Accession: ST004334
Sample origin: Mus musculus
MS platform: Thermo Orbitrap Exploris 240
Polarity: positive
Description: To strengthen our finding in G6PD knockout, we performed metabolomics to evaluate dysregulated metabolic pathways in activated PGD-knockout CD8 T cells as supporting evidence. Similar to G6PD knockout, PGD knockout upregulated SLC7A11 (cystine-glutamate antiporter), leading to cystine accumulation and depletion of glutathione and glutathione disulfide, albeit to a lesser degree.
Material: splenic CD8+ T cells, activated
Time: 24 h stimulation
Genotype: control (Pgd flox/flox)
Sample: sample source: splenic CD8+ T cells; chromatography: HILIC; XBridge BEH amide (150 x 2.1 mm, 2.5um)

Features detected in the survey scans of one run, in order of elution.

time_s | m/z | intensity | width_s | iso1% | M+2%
946 | 721.877 | 2.1e5 | 21 | - | -
946 | 511.928 | 2.1e5 | 26 | - | -
946 | 708.914 | 2.0e5 | 29 | - | -
946 | 582.996 | 1.9e5 | 18 | - | -
946 | 729.920 | 1.9e5 | 9 | - | -
946 | 661.935 | 1.7e5 | 13 | - | -
946 | 270.977 | 1.7e5 | 23 | - | -
946 | 894.902 | 1.6e5 | 25 | - | -
946 | 436.012 | 1.5e5 | 6 | - | -
946 | 505.983 | 1.5e5 | 14 | - | -
946 | 680.910 | 1.3e5 | 9 | - | -
946 | 616.916 | 1.3e5 | 18 | - | -
947 | 493.409 | 3.5e5 | 26 | - | -
947 | 432.922 | 3.5e5 | 14 | - | -
947 | 434.900 | 2.9e5 | 28 | - | -
947 | 669.883 | 2.7e5 | 24 | - | -
947 | 751.398 | 2.7e5 | 22 | - | -
947 | 516.904 | 2.4e5 | 20 | - | -
947 | 620.931 | 2.4e5 | 17 | - | -
947 | 844.882 | 2.2e5 | 21 | - | -
947 | 522.918 | 1.8e5 | 15 | - | -
947 | 872.920 | 1.8e5 | 26 | - | -
947 | 212.972 | 1.4e5 | 6 | - | -
948 | 545.890 | 6.6e5 | 27 | - | -
948 | 328.936 | 5.8e5 | 26 | - | -
948 | 534.899 | 5.0e5 | 27 | - | -
948 | 227.657 | 4.3e5 | 14 | - | -
948 | 470.926 | 3.9e5 | 27 | - | -
948 | 520.946 | 2.9e5 | 31 | - | -
948 | 292.951 | 2.6e5 | 5 | - | -
948 | 350.990 | 2.3e5 | 5 | - | -
948 | 410.939 | 2.2e5 | 26 | - | -
948 | 440.427 | 2.0e5 | 5 | - | -
948 | 669.395 | 1.8e5 | 23 | - | -
948 | 413.267 | 1.7e5 | 32 | - | -
948 | 639.874 | 1.7e5 | 29 | - | -
948 | 535.399 | 1.6e5 | 12 | - | -
948 | 803.880 | 1.5e5 | 21 | - | -
948 | 365.938 | 1.3e5 | 13 | - | -
948 | 390.911 | 1.1e5 | 5 | - | -
949 | 493.898 | 7.0e5 | 29 | - | -
949 | 293.955 | 6.8e5 | 32 | - | -
949 | 546.879 | 5.5e5 | 29 | - | -
949 | 459.922 | 5.3e5 | 25 | - | -
949 | 457.961 | 4.4e5 | 30 | - | -
949 | 411.894 | 4.3e5 | 5 | - | -
949 | 452.896 | 4.3e5 | 31 | - | -
949 | 535.889 | 3.4e5 | 7 | - | -
949 | 463.887 | 3.3e5 | 28 | - | -
949 | 626.910 | 3.3e5 | 31 | - | -
949 | 648.892 | 3.3e5 | 31 | - | -
949 | 333.948 | 3.2e5 | 35 | - | -
949 | 226.982 | 3.1e5 | 25 | - | -
949 | 557.871 | 3.0e5 | 30 | - | -
949 | 505.878 | 2.6e5 | 30 | - | -
949 | 399.913 | 2.4e5 | 27 | - | -
949 | 494.887 | 2.4e5 | 29 | - | -
949 | 130.958 | 2.3e5 | 37 | - | -
949 | 558.860 | 2.3e5 | 31 | - | -
949 | 226.982 | 2.1e5 | 5 | - | -
949 | 475.867 | 2.0e5 | 9 | - | -
949 | 546.391 | 1.9e5 | 24 | - | -
949 | 651.854 | 1.9e5 | 26 | - | -
949 | 640.863 | 1.9e5 | 29 | - | -
949 | 599.862 | 1.8e5 | 5 | - | -
949 | 692.856 | 1.7e5 | 5 | - | -
949 | 252.953 | 1.5e5 | 12 | - | -
949 | 734.847 | 1.4e5 | 7 | - | -
949 | 732.875 | 1.2e5 | 5 | - | -
950 | 453.886 | 4.2e5 | 5 | - | -
950 | 378.921 | 4.2e5 | 33 | - | -
950 | 308.908 | 3.9e5 | 18 | - | -
950 | 547.869 | 3.1e5 | 5 | - | -
950 | 464.876 | 3.0e5 | 5 | - | -
950 | 462.904 | 2.8e5 | 5 | - | -
950 | 484.886 | 2.7e5 | 34 | - | -
950 | 454.875 | 2.6e5 | 5 | - | -
950 | 465.866 | 2.6e5 | 5 | - | -
950 | 369.903 | 2.5e5 | 30 | - | -
950 | 506.868 | 2.5e5 | 5 | - | -
950 | 559.850 | 2.3e5 | 3 | - | -
950 | 412.884 | 2.3e5 | 5 | - | -
950 | 652.845 | 2.1e5 | 4 | - | -
950 | 516.869 | 2.0e5 | 29 | - | -
950 | 544.907 | 1.9e5 | 31 | - | -
950 | 456.883 | 1.8e5 | 5 | - | -
950 | 399.919 | 1.6e5 | 8 | - | -
950 | 566.889 | 1.6e5 | 5 | - | -
950 | 650.871 | 1.6e5 | 4 | - | -
950 | 588.871 | 1.5e5 | 5 | - | -
950 | 348.926 | 1.4e5 | 5 | - | -
950 | 414.898 | 1.3e5 | 5 | - | -
951 | 251.944 | 3.6e5 | 5 | - | -
951 | 413.874 | 3.5e5 | 4 | - | -
951 | 466.856 | 2.5e5 | 4 | - | -
951 | 435.855 | 2.4e5 | 4 | - | -
951 | 374.880 | 1.9e5 | 5 | - | -
951 | 592.829 | 1.8e5 | 4 | - | -
951 | 528.849 | 1.6e5 | 5 | - | -
951 | 233.078 | 1.6e5 | 9 | - | -
951 | 462.878 | 1.5e5 | 4 | - | -
951 | 317.916 | 1.5e5 | 5 | - | -
951 | 530.829 | 1.4e5 | 4 | - | -
951 | 332.895 | 1.4e5 | 6 | - | -
951 | 424.865 | 7.2e5 | 5 | - | -
951 | 402.883 | 6.7e5 | 6 | - | -
951 | 380.875 | 4.9e5 | 5 | - | -
951 | 486.865 | 4.0e5 | 5 | - | -
951 | 296.918 | 3.9e5 | 7 | - | -
951 | 179.035 | 2.5e5 | 4 | - | -
951 | 570.848 | 2.4e5 | 5 | - | -
951 | 380.901 | 2.3e5 | 7 | - | -
951 | 208.938 | 2.0e5 | 7 | - | -
951 | 508.847 | 1.8e5 | 5 | - | -
951 | 460.841 | 1.8e5 | 6 | - | -
951 | 332.869 | 1.8e5 | 11 | - | -
951 | 438.859 | 1.7e5 | 5 | - | -
951 | 654.828 | 1.4e5 | 5 | - | -
951 | 376.859 | 1.0e5 | 4 | - | -
951 | 676.812 | 9.5e4 | 4 | - | -
951 | 544.823 | 9.4e4 | 4 | - | -
951 | 321.131 | 8.8e4 | 9 | - | -
951 | 270.894 | 8.0e4 | 5 | - | -
951 | 486.839 | 6.9e4 | 4 | - | -
951 | 398.840 | 6.5e4 | 11 | - | -
951 | 365.157 | 5.6e4 | 5 | - | -
951 | 698.794 | 4.6e4 | 4 | - | -
952 | 266.897 | 6.4e5 | 6 | - | -
952 | 349.184 | 5.0e5 | 36 | - | -
952 | 250.892 | 3.9e5 | 6 | - | -
952 | 184.920 | 2.1e5 | 5 | - | -
952 | 632.848 | 1.6e5 | 4 | - | -
952 | 290.884 | 1.6e5 | 5 | - | -
952 | 548.866 | 1.4e5 | 4 | - | -
952 | 526.883 | 1.3e5 | 4 | - | -
952 | 716.830 | 1.3e5 | 4 | - | -
952 | 334.874 | 1.1e5 | 4 | - | -
952 | 204.922 | 1.1e5 | 4 | - | -
952 | 356.856 | 1.0e5 | 6 | - | -
952 | 522.841 | 8.1e4 | 4 | - | -
952 | 124.937 | 6.3e4 | 7 | - | -
952 | 437.236 | 4.6e4 | 4 | - | -
953 | 277.105 | 1.3e5 | 25 | - | -
953 | 122.096 | 1.2e5 | 36 | - | -
953 | 180.904 | 1.2e5 | 24 | - | -
953 | 306.870 | 9.5e4 | 21 | - | -
953 | 206.055 | 9.3e4 | 8 | - | -
953 | 242.878 | 6.0e4 | 14 | - | -
953 | 392.246 | 6.0e4 | 39 | - | -
953 | 202.885 | 5.9e4 | 22 | - | -
953 | 202.180 | 4.0e4 | 17 | - | -
955 | 162.008 | 1.3e5 | 9 | - | -
955 | 284.889 | 1.3e5 | 25 | - | -
955 | 164.007 | 4.9e4 | 9 | - | -
955 | 412.835 | 4.4e4 | 12 | - | -
955 | 282.871 | 4.4e4 | 14 | - | -
957 | 328.852 | 6.8e4 | 17 | - | -
959 | 327.201 | 1.4e5 | 25 | 12 | -
959 | 242.642 | 6.2e4 | 9 | 16 | -
960 | 151.096 | 6.0e5 | 9 | - | -
960 | 156.077 | 3.1e5 | 6 | 8 | -
960 | 240.152 | 2.9e5 | 10 | - | -
960 | 173.057 | 7.0e4 | 25 | - | -
964 | 174.160 | 1.7e5 | 57 | - | -
965 | 184.073 | 4.5e5 | 14 | 3 | -
965 | 262.907 | 2.4e5 | 26 | - | -
965 | 171.149 | 2.1e5 | 21 | - | -
965 | 165.050 | 5.0e4 | 53 | - | -
965 | 127.123 | 4.6e4 | 36 | - | -
967 | 202.078 | 5.1e5 | 7 | - | -
967 | 152.128 | 3.4e5 | 20 | - | -
967 | 170.092 | 2.2e5 | 10 | - | -
967 | 281.048 | 6.7e4 | 17 | - | -
967 | 382.865 | 5.7e4 | 21 | - | -
967 | 359.124 | 4.0e4 | 18 | 12 | -
968 | 132.102 | 4.6e5 | 18 | - | -
968 | 134.117 | 2.2e5 | 182 | - | -
968 | 399.144 | 2.0e5 | 21 | 14 | 4
968 | 122.081 | 7.4e4 | 18 | - | -
968 | 178.058 | 5.4e4 | 15 | - | -
968 | 199.001 | 4.2e4 | 47 | - | -
972 | 240.924 | 4.8e4 | 21 | - | -
974 | 133.094 | 9.2e4 | 14 | - | -
974 | 220.925 | 3.9e4 | 15 | - | -
977 | 364.203 | 6.4e4 | 9 | 35 | -
980 | 202.078 | 5.4e5 | 49 | - | -
980 | 177.061 | 4.7e5 | 21 | 4 | -
980 | 275.038 | 2.2e5 | 21 | - | -
980 | 171.053 | 1.8e5 | 18 | - | -
980 | 297.020 | 1.1e5 | 21 | - | -
980 | 217.053 | 8.8e4 | 21 | - | -
980 | 373.015 | 7.5e4 | 23 | - | -
980 | 138.052 | 6.7e4 | 13 | - | -
980 | 253.056 | 5.9e4 | 13 | - | -
980 | 188.175 | 4.5e4 | 48 | - | -
980 | 394.996 | 4.4e4 | 23 | - | -
980 | 227.659 | 4.0e4 | 20 | - | -
981 | 265.187 | 5.9e5 | 9 | 10 | -
981 | 157.133 | 5.9e5 | 30 | 6 | -
981 | 177.087 | 1.7e5 | 11 | 5 | 5
981 | 249.038 | 1.6e5 | 13 | 8 | 34
981 | 309.151 | 1.5e5 | 11 | 10 | -
981 | 385.146 | 1.4e5 | 11 | 12 | -
981 | 331.133 | 1.1e5 | 13 | 10 | -
981 | 407.127 | 9.9e4 | 11 | - | -
981 | 287.169 | 8.9e4 | 9 | - | -
981 | 212.149 | 7.9e4 | 19 | - | -
981 | 483.122 | 7.7e4 | 13 | - | -
981 | 429.109 | 7.3e4 | 11 | - | -
981 | 193.035 | 5.6e4 | 16 | - | -
981 | 451.091 | 4.5e4 | 11 | - | -
981 | 505.104 | 4.4e4 | 13 | - | -
981 | 191.164 | 4.0e4 | 23 | - | -
983 | 256.175 | 6.7e5 | 24 | 9 | -
983 | 185.164 | 7.3e4 | 28 | - | -
983 | 508.003 | 6.5e4 | 62 | 11 | -
983 | 134.094 | 6.1e4 | 15 | - | -
983 | 210.196 | 4.8e4 | 25 | - | -
985 | 301.205 | 1.3e5 | 30 | - | -
985 | 133.094 | 8.2e4 | 9 | - | -
1003 | 195.126 | 9.4e4 | 7 | - | -
1010 | 170.092 | 2.9e5 | 44 | - | -
1016 | 122.071 | 1.6e5 | 40 | - | -
1016 | 189.134 | 7.7e4 | 13 | - | -
1019 | 132.102 | 6.5e5 | 11 | - | -
1021 | 344.228 | 6.4e5 | 55 | - | -
1021 | 272.017 | 2.2e5 | 110 | - | -
1021 | 186.160 | 1.0e5 | 32 | 11 | -
1021 | 432.280 | 7.4e4 | 108 | - | -
1021 | 220.925 | 5.8e4 | 109 | - | -
1022 | 202.078 | 5.6e5 | 6 | - | -
1022 | 388.254 | 2.2e5 | 106 | - | -
1022 | 212.149 | 1.3e5 | 40 | - | -
1022 | 227.658 | 7.2e4 | 15 | - | -
1023 | 130.097 | 1.8e5 | 18 | - | -
1023 | 177.112 | 8.5e4 | 50 | 12 | -
1023 | 295.078 | 5.8e4 | 12 | - | -
1023 | 191.164 | 4.5e4 | 47 | - | -
1023 | 153.131 | 4.3e4 | 48 | - | -
1025 | 197.101 | 3.2e5 | 11 | 6 | -
1025 | 219.109 | 1.1e5 | 15 | - | -
1025 | 210.196 | 7.9e4 | 20 | - | -
1025 | 219.083 | 7.2e4 | 11 | - | -
1025 | 267.107 | 6.7e4 | 44 | - | -
1025 | 317.060 | 4.7e4 | 12 | - | -
1025 | 202.180 | 4.5e4 | 52 | - | -
1025 | 304.248 | 4.5e4 | 36 | - | -
1025 | 144.048 | 4.4e4 | 38 | - | -
1026 | 176.116 | 4.4e5 | 20 | 6 | 2
1026 | 158.092 | 3.4e5 | 18 | 5 | -
1026 | 301.205 | 1.7e5 | 50 | 13 | -
1026 | 157.108 | 1.4e5 | 17 | - | -
1026 | 180.159 | 9.0e4 | 40 | - | -
1026 | 193.143 | 5.4e4 | 47 | - | -
1026 | 179.090 | 5.2e4 | 10 | - | -
1026 | 389.257 | 4.1e4 | 53 | - | -
1028 | 121.966 | 5.9e4 | 53 | - | -
1028 | 229.095 | 5.4e4 | 89 | - | -
1028 | 287.221 | 4.9e4 | 36 | - | -
1029 | 202.078 | 5.7e5 | 11 | - | -
1029 | 175.115 | 2.5e5 | 14 | - | -
1029 | 227.660 | 6.7e4 | 20 | - | -
1029 | 207.159 | 4.3e4 | 48 | - | -
1029 | 195.118 | 4.3e4 | 32 | - | -
1030 | 184.181 | 2.2e5 | 42 | 11 | -
1030 | 185.165 | 1.3e5 | 33 | - | -
1030 | 159.149 | 9.3e4 | 36 | - | -
1030 | 328.233 | 8.5e4 | 40 | 13 | -
1030 | 274.013 | 7.7e4 | 96 | - | -
1030 | 182.165 | 4.8e4 | 45 | - | -
1030 | 175.130 | 4.0e4 | 14 | - | -
1030 | 160.045 | 3.9e4 | 20 | - | -
1032 | 240.180 | 5.3e5 | 40 | 11 | -
1032 | 169.095 | 4.2e5 | 16 | 6 | -
1032 | 284.207 | 3.0e5 | 39 | 12 | -
1032 | 196.154 | 1.2e5 | 40 | 8 | -
1032 | 129.102 | 5.8e4 | 13 | - | -
1032 | 289.053 | 5.0e4 | 17 | - | -
1032 | 304.175 | 4.9e4 | 50 | - | -
1032 | 288.253 | 4.9e4 | 55 | - | -
1032 | 436.342 | 4.7e4 | 45 | - | -
1032 | 156.149 | 4.2e4 | 42 | - | -
1033 | 191.077 | 1.1e5 | 17 | - | -
1033 | 345.231 | 9.5e4 | 53 | - | -
1033 | 274.133 | 3.8e4 | 39 | - | -
1035 | 506.278 | 4.3e4 | 55 | 25 | -
1035 | 195.117 | 4.2e4 | 41 | - | -
1037 | 272.138 | 9.8e4 | 41 | - | -
1037 | 300.184 | 4.4e4 | 42 | - | -
1039 | 300.169 | 2.1e5 | 45 | 12 | 37
1039 | 273.122 | 6.3e4 | 44 | - | -
1040 | 233.915 | 5.9e4 | 60 | - | -
1040 | 235.913 | 5.8e4 | 62 | - | -
1043 | 131.118 | 4.2e4 | 48 | - | -
1046 | 202.078 | 5.6e5 | 24 | - | -
1048 | 144.982 | 2.8e5 | 100 | - | -
1048 | 146.980 | 1.2e5 | 147 | - | -
1048 | 304.124 | 9.3e4 | 50 | - | -
1048 | 167.154 | 8.1e4 | 41 | - | -
1048 | 237.196 | 4.7e4 | 53 | - | -
1048 | 195.128 | 3.9e4 | 135 | - | -
1051 | 175.124 | 1.0e5 | 14 | - | -
1051 | 195.117 | 4.2e4 | 42 | - | -
1053 | 144.982 | 2.9e5 | 54 | - | -
1053 | 382.200 | 6.3e4 | 47 | - | -
1053 | 195.117 | 4.3e4 | 22 | - | -
1057 | 189.135 | 4.6e5 | 14 | 5 | -
1058 | 130.966 | 4.6e4 | 128 | - | -
1060 | 170.092 | 3.6e5 | 55 | - | -
1060 | 157.081 | 7.8e4 | 32 | - | -
1069 | 227.656 | 7.9e4 | 10 | - | -
1080 | 161.128 | 1.5e5 | 14 | - | -
1096 | 196.126 | 3.1e5 | 43 | - | -
1101 | 151.097 | 7.0e5 | 36 | - | -
1103 | 132.102 | 6.9e5 | 22 | - | -
1114 | 157.083 | 5.1e5 | 13 | - | -
1117 | 202.078 | 5.0e5 | 31 | - | -
1123 | 132.102 | 4.8e5 | 11 | - | -
1126 | 223.045 | 1.9e5 | 88 | - | -
1126 | 170.092 | 1.6e5 | 13 | - | -
1132 | 151.097 | 6.2e5 | 7 | - | -
1134 | 132.102 | 6.0e5 | 7 | - | -
1134 | 202.078 | 5.0e5 | 13 | - | -
1137 | 175.144 | 1.7e5 | 24 | 5 | -
1139 | 246.181 | 1.5e5 | 15 | 9 | -
1141 | 222.108 | 6.9e4 | 13 | - | -
1167 | 157.084 | 2.4e5 | 9 | - | -
1168 | 179.128 | 5.0e4 | 22 | 13 | -
1170 | 357.250 | 8.6e4 | 26 | 17 | -
1174 | 135.102 | 4.9e5 | 55 | - | -
1180 | 132.102 | 5.5e5 | 11 | - | -
